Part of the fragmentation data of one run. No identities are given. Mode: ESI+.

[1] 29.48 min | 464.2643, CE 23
357.0548 | 999;
381.4702 | 939;
184.9296 | 901;
66.0988 | 800

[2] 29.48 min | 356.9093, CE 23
287.0066 | 999;
91.0574 | 678;
313.8289 | 528;
73.0468 | 508;
68.9146 | 387;
192.0951 | 380;
75.0837 | 336

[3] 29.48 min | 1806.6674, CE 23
820.5689 | 999;
1752.8907 | 934;
1144.3121 | 932;
1232.7424 | 914;
1675.1617 | 908;
341.6711 | 894;
309.1878 | 877;
188.6011 | 763

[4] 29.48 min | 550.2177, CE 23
434.1130 | 999;
468.9726 | 921;
409.4913 | 842;
521.3087 | 842;
189.8230 | 810;
113.9537 | 786

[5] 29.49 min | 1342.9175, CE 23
203.1207 | 999;
993.3317 | 993;
350.0807 | 925;
345.0542 | 924

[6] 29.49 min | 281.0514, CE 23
281.0519 | 999;
74.0867 | 395;
122.1432 | 390;
275.9594 | 344;
107.9215 | 325

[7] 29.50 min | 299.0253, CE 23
247.8327 | 999;
66.0988 | 970;
118.0037 | 949;
221.0544 | 917

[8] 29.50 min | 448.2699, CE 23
402.9013 | 999;
441.6908 | 997;
344.8596 | 980;
52.0723 | 922;
380.2532 | 904;
349.3589 | 895;
133.8350 | 757

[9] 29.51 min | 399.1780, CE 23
399.1779 | 999;
91.0020 | 30;
315.6826 | 28;
180.2127 | 27;
124.1461 | 26

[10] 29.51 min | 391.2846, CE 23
88.9782 | 999;
360.9532 | 660;
58.0327 | 658;
69.9532 | 651;
167.8141 | 644;
177.8064 | 638;
68.0326 | 616;
64.9493 | 603;
263.8308 | 595;
132.1200 | 569;
180.0492 | 558

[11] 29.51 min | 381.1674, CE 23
381.1669 | 999;
312.8592 | 122;
270.2051 | 56;
181.1973 | 53

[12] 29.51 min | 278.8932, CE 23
278.8912 | 999;
263.2741 | 988;
128.1369 | 958;
76.9480 | 897

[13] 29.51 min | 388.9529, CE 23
202.0888 | 999;
215.1473 | 746;
120.0299 | 608;
282.8852 | 549;
249.2204 | 541;
254.1869 | 533;
348.3846 | 514;
366.7366 | 496;
152.9962 | 492;
92.8850 | 487

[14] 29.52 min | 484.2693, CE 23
484.2756 | 999;
405.8423 | 390;
76.9041 | 387;
82.9185 | 343;
450.0736 | 333;
182.0529 | 319;
92.0505 | 315;
134.1219 | 309;
440.3394 | 306

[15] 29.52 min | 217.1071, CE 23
217.1063 | 999;
155.0704 | 530;
166.1295 | 248;
68.8789 | 247

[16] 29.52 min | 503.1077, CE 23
415.0363 | 999;
281.0507 | 649;
299.0618 | 648;
149.0448 | 356;
349.9630 | 349;
239.0946 | 346;
125.0645 | 290;
71.0395 | 271;
116.9827 | 262;
257.7597 | 261

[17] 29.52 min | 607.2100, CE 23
202.0887 | 999;
362.0691 | 726;
159.8401 | 683;
407.1342 | 683;
484.8229 | 680;
283.1018 | 631;
154.9394 | 616;
125.8624 | 613;
251.1044 | 602;
598.5217 | 599;
202.2442 | 570;
217.1682 | 569;
266.9157 | 567;
164.1244 | 549

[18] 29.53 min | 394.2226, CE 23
82.6508 | 999;
351.6719 | 995;
304.6188 | 962;
267.6208 | 853;
92.8806 | 769

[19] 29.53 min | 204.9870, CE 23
204.9871 | 999;
88.9780 | 155;
67.0009 | 133

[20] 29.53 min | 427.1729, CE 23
427.1735 | 999;
232.1026 | 176;
67.8809 | 173;
416.9558 | 166;
390.7917 | 164

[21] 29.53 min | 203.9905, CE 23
203.9907 | 999;
202.0656 | 159;
189.8616 | 129

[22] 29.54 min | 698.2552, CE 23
369.1219 | 999;
295.1030 | 873;
202.0657 | 395;
239.0948 | 386;
151.0912 | 370;
686.1025 | 319;
358.3007 | 313;
203.0706 | 301;
216.1485 | 296;
520.7255 | 294;
484.2452 | 293;
128.9286 | 286;
122.0521 | 285;
340.9368 | 277

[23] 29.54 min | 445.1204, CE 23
359.0289 | 999;
202.0900 | 689;
201.2452 | 371;
302.9102 | 368;
369.1933 | 345;
59.0687 | 340;
73.9507 | 311

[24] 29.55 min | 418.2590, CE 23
108.9387 | 999;
322.9001 | 917;
93.8832 | 833;
66.0426 | 760;
283.2791 | 697;
121.8459 | 676

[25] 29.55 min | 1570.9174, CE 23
859.9308 | 999;
878.5093 | 856;
961.8752 | 841;
523.1161 | 776;
337.6163 | 751;
415.4472 | 728;
552.6696 | 725

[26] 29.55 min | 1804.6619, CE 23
1327.9260 | 999;
1405.7448 | 935;
816.0685 | 913;
962.4878 | 873;
179.1069 | 863;
416.2970 | 821;
166.3942 | 803;
1236.7622 | 800;
1150.4097 | 799;
858.8109 | 797;
191.7399 | 772;
1797.9701 | 771;
1194.6227 | 764;
193.0955 | 758

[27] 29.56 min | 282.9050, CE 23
71.6253 | 999;
164.5663 | 822;
102.3135 | 811;
51.5447 | 752;
77.3799 | 721;
75.2594 | 719;
122.2139 | 708;
91.2352 | 704;
115.4970 | 699;
71.4764 | 689;
153.2759 | 681;
65.0582 | 661;
115.9565 | 651;
102.6944 | 617

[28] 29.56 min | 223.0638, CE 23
223.0637 | 999;
106.1165 | 184;
105.1245 | 171;
59.0785 | 169;
215.7586 | 167

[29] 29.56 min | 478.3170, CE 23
162.8651 | 999;
160.9548 | 929;
281.1992 | 866;
85.0136 | 794;
126.8639 | 775

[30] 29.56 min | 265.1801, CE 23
265.1800 | 999;
230.1239 | 421;
131.8317 | 415;
72.8839 | 392;
61.9976 | 389;
61.0393 | 377;
97.8549 | 358;
147.1083 | 356;
120.0911 | 340;
75.9533 | 338

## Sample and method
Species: Homo sapiens
Acquired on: Thermo Orbitrap Exploris 240
Run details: treatment: HCMV infection (TB40/E-GFP); material: cultured fibroblast cells; strain: HFF-hTERT fibroblasts; time: 72 hours post infection; chromatography: Reversed phase; Phenomenex Kinetex C18 (100 x 2.1mm,2.6um)
Dataset: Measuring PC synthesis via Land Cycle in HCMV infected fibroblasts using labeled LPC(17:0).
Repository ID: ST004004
